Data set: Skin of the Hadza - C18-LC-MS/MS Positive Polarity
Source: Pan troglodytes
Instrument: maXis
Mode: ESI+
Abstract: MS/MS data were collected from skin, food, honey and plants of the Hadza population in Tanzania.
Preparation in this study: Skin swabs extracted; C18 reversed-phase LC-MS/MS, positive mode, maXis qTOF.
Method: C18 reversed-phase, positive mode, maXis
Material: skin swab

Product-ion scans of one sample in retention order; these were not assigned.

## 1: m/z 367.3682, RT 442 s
[85.0970]=53
[111.1212]=30
[124.0875]=34
[139.1494]=53
[140.0468]=62
[166.1537]=72
[172.1082]=46
[189.1569]=76
[193.1951]=42
[194.1109]=16
[197.0554]=74
[207.2079]=69
[224.0859]=49
[237.0204]=24
[247.8984]=85
[254.1035]=57
[255.9227]=66
[263.1420]=72
[278.0972]=68
[299.9174]=41
[299.9829]=58
[306.2724]=53
[308.2274]=53
[309.2859]=55
[310.7948]=95
[320.0137]=53
[322.3440]=50
[323.3012]=39
[339.1707]=57
[339.2000]=22
[341.9334]=66
[350.9664]=24
[351.3389]=100
[365.1487]=72
[365.3045]=73
[365.3577]=50

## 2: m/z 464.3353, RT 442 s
[80.9451]=40
[99.1135]=67
[133.0883]=64
[136.0754]=100
[164.9361]=37
[175.1182]=54
[183.2105]=67
[209.1184]=63
[215.2054]=46
[224.0800]=52
[229.0958]=51
[246.1266]=40
[257.2539]=67
[299.1123]=40
[317.1110]=70
[317.3129]=54
[325.9665]=51
[351.2122]=38
[353.2869]=87
[360.8683]=52
[361.1629]=71
[372.3222]=52
[373.3357]=44
[384.0759]=58
[388.3738]=42
[403.0341]=44
[405.3964]=87
[408.2396]=33
[418.2383]=43
[418.3408]=64
[420.3838]=34
[425.2487]=36
[434.2583]=33
[447.1968]=34
[447.4029]=37
[448.4043]=40

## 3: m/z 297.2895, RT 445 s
[90.9740]=52
[97.0965]=80
[111.1186]=85
[121.0932]=58
[147.8432]=8
[151.9839]=62
[154.0769]=55
[160.1876]=8
[182.8977]=76
[191.1795]=68
[195.1280]=94
[210.1884]=47
[211.1060]=47
[228.0038]=52
[239.1238]=76
[240.1209]=44
[240.2411]=100
[245.2250]=61
[257.2528]=49
[280.2619]=39

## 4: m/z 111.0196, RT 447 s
[88.0029]=71
[88.9980]=88
[97.0149]=15
[98.9613]=83
[99.8613]=51
[100.0104]=53
[103.0938]=40
[106.0131]=85
[109.0375]=100
[109.1227]=12

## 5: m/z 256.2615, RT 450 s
[95.0798]=51
[111.0144]=43
[119.0155]=39
[127.0753]=30
[131.1074]=66
[138.0773]=58
[159.0805]=57
[162.9809]=63
[167.1830]=40
[173.0982]=42
[174.0989]=32
[181.8808]=5
[183.0437]=39
[194.1912]=41
[195.0872]=45
[197.1029]=41
[224.1306]=43
[233.8934]=23
[239.1464]=11
[242.1040]=31
[249.7707]=5
[256.2634]=100

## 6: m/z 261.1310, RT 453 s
[148.0511]=13
[162.0677]=18
[169.0434]=8
[175.1121]=20
[220.1116]=20
[261.1326]=100

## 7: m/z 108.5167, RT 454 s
[89.0031]=77
[106.5331]=100

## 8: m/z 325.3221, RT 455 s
[141.9680]=12
[153.0914]=13
[161.9590]=17
[170.9723]=14
[176.0950]=8
[182.1913]=10
[196.2183]=22
[200.0917]=15
[203.0697]=9
[212.0865]=21
[228.8994]=5
[230.1102]=5
[261.2609]=11
[266.1392]=14
[267.1131]=21
[269.2163]=13
[281.1448]=14
[282.2827]=21
[282.3128]=11
[285.2831]=5
[304.1456]=10
[308.2996]=17
[323.3109]=14
[325.3203]=100

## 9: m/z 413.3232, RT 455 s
[107.9641]=19
[174.1402]=34
[178.1669]=24
[301.1330]=24
[339.2244]=17
[339.3452]=26
[339.6602]=9
[341.1936]=19
[346.2397]=22
[349.1313]=20
[350.2875]=22
[351.2333]=8
[351.3340]=19
[354.2991]=13
[359.2561]=9
[369.8277]=2
[370.0953]=16
[376.3290]=20
[377.3209]=13
[379.1498]=20
[382.1288]=15
[392.0878]=14
[393.3407]=18
[394.3389]=16
[394.4021]=17
[411.3129]=22
[411.3798]=21
[411.4178]=19
[413.3256]=100

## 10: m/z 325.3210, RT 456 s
[77.9940]=3
[85.1024]=16
[114.0916]=28
[125.0304]=27
[129.1025]=28
[194.1217]=19
[210.2150]=21
[212.0773]=34
[221.0809]=24
[222.8790]=6
[224.0321]=20
[243.9261]=12
[262.2137]=25
[265.1871]=30
[277.2156]=35
[280.3027]=22
[281.3055]=24
[283.2228]=18
[285.2713]=32
[290.9911]=23
[292.2677]=23
[302.1041]=18
[306.2859]=21
[311.7626]=3
[323.3158]=22
[325.3195]=100

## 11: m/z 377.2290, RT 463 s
[83.0423]=3
[100.0737]=15
[156.1387]=100
[182.1058]=29
[195.1174]=28
[239.0845]=26
[270.1213]=38
[275.2626]=17
[291.2488]=26
[294.2798]=46
[335.2382]=11
[336.1780]=31
[337.3455]=35
[338.9505]=24
[339.3679]=28
[359.2342]=18
[359.3171]=34
[361.2833]=28
[375.1621]=12
[375.2681]=24

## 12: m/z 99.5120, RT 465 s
[88.0025]=100
[97.0282]=96

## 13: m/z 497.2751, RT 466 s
[156.0479]=26
[167.0387]=25
[193.1559]=18
[226.9546]=36
[242.8464]=25
[251.0947]=27
[267.1557]=23
[296.1105]=42
[297.8372]=3
[303.2382]=26
[314.1256]=14
[364.1873]=21
[370.3291]=17
[375.7473]=6
[422.2559]=21
[426.0023]=3
[429.7489]=35
[436.3271]=32
[441.2497]=16
[451.1819]=8
[451.2256]=10
[490.2628]=30
[494.4980]=16
[494.5731]=23
[494.8561]=18
[495.1171]=13
[495.2321]=17
[495.3180]=16
[495.3649]=24
[497.2724]=100

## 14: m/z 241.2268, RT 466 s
[83.0912]=35
[85.0986]=31
[113.1315]=48
[127.1444]=38
[128.9849]=11
[148.0877]=26
[153.1580]=22
[179.1797]=41
[181.0474]=16
[182.1406]=37
[194.0439]=4
[197.1275]=34
[198.2177]=23
[222.1965]=36
[241.2254]=100

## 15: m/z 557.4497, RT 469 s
[142.9365]=5
[159.1153]=5
[176.0294]=8
[177.1110]=9
[181.0449]=6
[207.1160]=4
[242.8497]=5
[254.0967]=5
[255.0833]=6
[267.1266]=5
[281.0787]=5
[283.9492]=6
[301.0508]=6
[301.2132]=100
[302.1592]=6
[302.2104]=30
[305.2949]=4
[313.1576]=5
[341.3375]=6
[342.2527]=6
[366.0263]=7
[414.2463]=4
[427.0785]=5
[437.1834]=7
[441.2178]=5
[475.3277]=4
[497.2766]=25
[498.2740]=6
[508.4109]=5
[515.2658]=5
[519.2623]=6
[533.1454]=6
[537.4048]=6
[551.8669]=10
[554.4715]=4
[554.5136]=5

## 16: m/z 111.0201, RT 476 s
[95.0818]=44
[96.9854]=37
[97.0108]=34
[98.9552]=18
[100.0122]=100
[101.8499]=22
[102.0325]=25
[109.0166]=38

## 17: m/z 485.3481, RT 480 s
[110.9307]=2
[113.1319]=27
[124.0390]=8
[159.8766]=15
[168.0043]=17
[187.1527]=26
[199.0394]=2
[201.0500]=12
[212.0876]=22
[222.8677]=21
[253.2267]=18
[254.1989]=14
[255.2143]=27
[264.1722]=38
[268.1097]=9
[268.8166]=14
[303.0455]=12
[314.8744]=14
[337.3137]=16
[349.9991]=21
[361.2693]=26
[371.1577]=19
[398.2434]=5
[432.9879]=2
[437.3676]=12
[439.1157]=22
[442.3379]=9
[482.3248]=19
[483.2203]=4
[483.3932]=21
[485.3469]=100

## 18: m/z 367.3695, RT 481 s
[97.1010]=94
[107.9668]=41
[133.0865]=48
[155.1186]=66
[163.0345]=54
[181.1606]=53
[184.8966]=65
[189.1326]=80
[192.1798]=47
[193.1678]=100
[197.1646]=78
[209.1935]=51
[210.2617]=68
[224.0744]=52
[226.2014]=44
[227.0305]=54
[250.1860]=56
[256.1331]=38
[257.0280]=48
[284.0004]=40
[301.1450]=68
[301.2278]=28
[305.2438]=33
[310.1927]=47
[310.3503]=29
[315.7711]=35
[323.3448]=48
[324.2463]=42
[330.7803]=32
[349.3263]=44
[351.3493]=80
[352.1748]=61
[365.1425]=48
[365.2861]=78
[365.3486]=68
[367.3699]=81

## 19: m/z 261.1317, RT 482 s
[115.1179]=3
[124.0855]=22
[135.0894]=19
[178.0989]=32
[187.1527]=22
[219.1289]=24
[221.7768]=15
[230.1416]=24
[242.2250]=15
[243.0705]=20
[243.1883]=24
[245.0894]=20
[259.1128]=14
[261.1320]=100

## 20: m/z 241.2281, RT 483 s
[99.1216]=46
[103.9556]=53
[129.1074]=40
[139.0769]=45
[160.0904]=38
[172.0955]=40
[198.2196]=47
[214.1250]=58
[223.1557]=16
[224.0982]=16
[241.2289]=100

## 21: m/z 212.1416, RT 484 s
[130.0850]=19
[134.9693]=15
[142.8632]=23
[154.1370]=15
[154.9279]=17
[157.0012]=19
[169.0858]=39
[177.1687]=24
[195.1374]=18
[195.9548]=8
[212.1447]=100

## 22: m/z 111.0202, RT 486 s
[77.0873]=9
[86.9986]=26
[88.0034]=34
[88.9998]=17
[89.0129]=4
[91.0067]=51
[97.0086]=100
[97.9906]=17
[98.9621]=19
[99.9825]=5
[100.0123]=94
[108.8860]=10
[109.0220]=22
[109.0790]=4

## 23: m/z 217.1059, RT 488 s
[80.9452]=25
[111.1214]=31
[140.0775]=52
[144.9549]=22
[149.0164]=28
[175.0711]=33
[178.0829]=25
[189.1845]=30
[193.9921]=19
[194.0198]=24
[217.1031]=100

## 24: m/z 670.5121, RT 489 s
[121.0108]=22
[177.1154]=32
[186.1232]=22
[207.0051]=21
[210.1031]=26
[224.0727]=26
[225.0993]=27
[239.1282]=34
[243.9422]=20
[244.9742]=25
[283.1801]=29
[300.2864]=28
[343.1592]=26
[344.1691]=27
[379.1130]=20
[388.9584]=20
[395.1507]=28
[397.3749]=26
[485.3466]=24
[487.2362]=20
[493.7309]=22
[530.2405]=21
[573.0624]=32
[577.0195]=29
[580.4584]=41
[580.9903]=22
[581.4792]=20
[584.5131]=25
[623.9568]=21
[633.5034]=20
[644.5906]=20
[654.5491]=26
[657.8222]=24
[667.5259]=21
[668.5640]=28
[670.5088]=100

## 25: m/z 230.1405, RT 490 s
[101.0349]=29
[109.0499]=28
[111.1276]=28
[115.9106]=36
[130.0851]=44
[146.0798]=43
[150.1033]=26
[159.0556]=19
[172.0954]=19
[172.1189]=45
[182.8960]=9
[184.8929]=49
[189.1052]=27
[230.1413]=100

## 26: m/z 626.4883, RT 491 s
[85.0054]=80
[127.1440]=63
[133.0865]=100
[149.1329]=40
[155.1779]=42
[184.8938]=51
[195.1263]=38
[215.0920]=58
[224.1011]=56
[240.0884]=38
[251.0893]=37
[264.2271]=45
[282.2808]=42
[305.0388]=39
[310.1891]=54
[319.8186]=38
[351.1456]=41
[353.1342]=41
[354.1586]=38
[360.3138]=48
[371.9124]=48
[382.7489]=60
[393.1021]=54
[394.9214]=40
[406.3262]=66
[441.1762]=45
[443.0699]=43
[458.4127]=49
[477.0515]=43
[493.3687]=40
[537.2266]=67
[581.4456]=56
[583.0959]=44
[609.5059]=49
[611.4800]=41
[624.2455]=39

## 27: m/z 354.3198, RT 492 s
[75.0239]=8
[79.0230]=11
[86.0941]=9
[97.0990]=8
[99.0641]=14
[103.0615]=8
[109.0997]=8
[109.8528]=11
[111.1179]=9
[113.0803]=9
[114.0749]=8
[125.0685]=8
[127.0978]=10
[131.0848]=7
[141.1243]=11
[145.1095]=8
[153.1620]=11
[180.1824]=12
[230.1413]=18
[233.1918]=8
[248.2494]=9
[253.3121]=8
[254.1101]=11
[283.2846]=9
[285.2696]=9
[311.2791]=9
[320.2551]=11
[320.3343]=8
[326.2864]=8
[331.3063]=80
[332.3056]=35
[333.2995]=9
[337.2863]=8
[349.3150]=10
[350.3079]=8
[354.3199]=100

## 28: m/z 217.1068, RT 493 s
[82.9393]=15
[133.9319]=20
[135.9226]=24
[145.0698]=26
[146.0701]=24
[156.0535]=24
[157.0687]=19
[158.0788]=27
[176.0220]=20
[176.0774]=17
[176.1060]=31
[190.1127]=19
[191.1613]=3
[209.9792]=3
[217.1078]=100

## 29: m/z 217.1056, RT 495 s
[129.0734]=16
[136.0663]=23
[144.0730]=32
[160.0803]=9
[162.1345]=28
[177.1316]=17
[198.0924]=26
[215.1241]=19
[217.1059]=100

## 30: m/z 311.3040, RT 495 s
[82.0869]=4
[125.1308]=29
[139.0722]=27
[142.0303]=4
[150.0302]=45
[150.0545]=11
[158.9653]=22
[181.1177]=32
[193.9505]=26
[210.2270]=26
[225.1440]=23
[250.1828]=44
[267.2411]=34
[269.9978]=47
[276.1778]=29
[279.1163]=30
[290.2800]=11
[290.3173]=20
[296.2552]=35
[309.2863]=26
[311.3061]=100

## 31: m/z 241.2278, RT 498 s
[97.1029]=61
[106.9486]=25
[156.9488]=35
[185.0182]=54
[197.1198]=34
[198.2211]=35
[201.9700]=16
[203.1471]=28
[241.2286]=100

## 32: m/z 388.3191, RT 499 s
[128.9650]=25
[147.9189]=25
[159.9394]=2
[178.0218]=8
[180.8662]=22
[184.8911]=24
[185.2265]=2
[189.1325]=18
[191.1145]=19
[196.1774]=15
[196.9384]=17
[234.2191]=18
[242.8472]=15
[253.1696]=29
[268.1487]=14
[277.1434]=12
[297.0873]=2
[299.7973]=14
[314.8460]=15
[316.8884]=2
[322.3193]=11
[329.1802]=17
[331.2214]=3
[339.3028]=2
[342.3346]=20
[342.3751]=33
[346.0045]=9
[347.3112]=12
[359.0279]=28
[368.7443]=17
[371.2301]=25
[379.7712]=22
[388.3203]=100

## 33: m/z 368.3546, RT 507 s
[125.1307]=29
[143.0676]=34
[155.1160]=30
[157.1207]=50
[165.9745]=16
[167.1420]=16
[169.1348]=40
[182.8878]=26
[199.1936]=40
[206.8963]=29
[210.1923]=30
[224.0921]=22
[224.1962]=30
[247.2479]=29
[262.2624]=30
[276.2438]=23
[285.2647]=28
[287.1617]=39
[300.1691]=36
[309.2442]=33
[309.2792]=29
[329.1332]=30
[329.2234]=44
[329.2500]=46
[334.3186]=16
[338.2927]=34
[350.3040]=17
[350.3486]=27
[366.3087]=33
[366.3656]=36
[368.3557]=100

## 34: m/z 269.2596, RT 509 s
[83.9618]=2
[111.1234]=18
[132.9878]=16
[135.0454]=5
[138.8987]=2
[157.0833]=13
[172.0927]=19
[186.1231]=30
[187.1172]=6
[191.8077]=2
[202.1197]=11
[211.1215]=11
[225.1021]=17
[226.1563]=19
[226.2508]=18
[228.1421]=11
[230.1564]=16
[240.1498]=18
[241.1738]=18
[265.1941]=3
[269.2586]=100

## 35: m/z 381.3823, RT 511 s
[100.0779]=41
[113.0451]=38
[135.0784]=53
[136.9513]=16
[152.1048]=55
[177.1686]=37
[178.0032]=32
[183.0465]=36
[184.8829]=30
[205.1925]=31
[254.1226]=27
[295.8104]=11
[297.2997]=50
[310.2904]=34
[318.2842]=38
[323.3015]=30
[325.1703]=36
[326.1749]=48
[335.2935]=17
[336.3600]=42
[337.3206]=36
[338.3447]=58
[339.3393]=38
[341.0555]=29
[359.2426]=31
[362.3581]=33
[364.3288]=36
[379.2830]=23
[379.3256]=40
[379.3784]=48
[381.3831]=100

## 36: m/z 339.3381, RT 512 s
[97.0626]=40
[100.0719]=38
[117.9724]=24
[132.9832]=26
[134.0952]=47
[135.0131]=23
[141.1053]=29
[163.9037]=20
[171.1472]=29
[180.0782]=31
[184.1753]=38
[194.1539]=31
[206.0049]=30
[224.2349]=21
[225.0395]=19
[239.2356]=34
[259.1965]=24
[267.2020]=38
[270.9852]=24
[271.2307]=17
[279.0995]=15
[294.3214]=28
[301.1446]=20
[337.2294]=25
[337.3060]=32
[339.3367]=100

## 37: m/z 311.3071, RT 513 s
[95.0876]=33
[97.1004]=28
[133.0840]=18
[160.1833]=2
[167.0366]=17
[171.1524]=16
[174.9131]=27
[184.8964]=35
[193.1012]=14
[197.0611]=21
[205.7653]=4
[211.1272]=9
[219.1728]=25
[239.1403]=16
[244.0476]=17
[256.1296]=17
[265.1552]=14
[269.1522]=27
[271.2307]=7
[275.1972]=11
[284.1241]=13
[292.2274]=29
[293.1832]=3
[295.2225]=15
[295.3045]=2
[309.1707]=17
[309.2861]=16
[311.3085]=100

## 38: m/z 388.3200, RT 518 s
[113.1344]=13
[124.0388]=5
[127.0394]=6
[129.0372]=6
[146.0964]=4
[149.0238]=11
[156.0682]=3
[167.0340]=4
[167.1676]=2
[175.1235]=5
[182.8958]=3
[184.8909]=4
[200.8609]=6
[206.8961]=6
[210.8153]=5
[214.1801]=5
[217.0323]=2
[221.1433]=5
[225.2601]=5
[241.1861]=6
[255.2108]=4
[258.1508]=4
[296.1968]=6
[322.3084]=3
[323.2299]=5
[327.1989]=6
[331.7387]=5
[340.3482]=5
[342.3183]=7
[343.3134]=5
[344.7775]=4
[349.0620]=3
[350.1438]=4
[372.2303]=4
[386.2415]=2
[388.3201]=100

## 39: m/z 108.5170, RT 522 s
[94.0994]=100

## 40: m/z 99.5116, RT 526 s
[82.9374]=100
[88.0027]=93
[96.9892]=86
[98.0061]=89
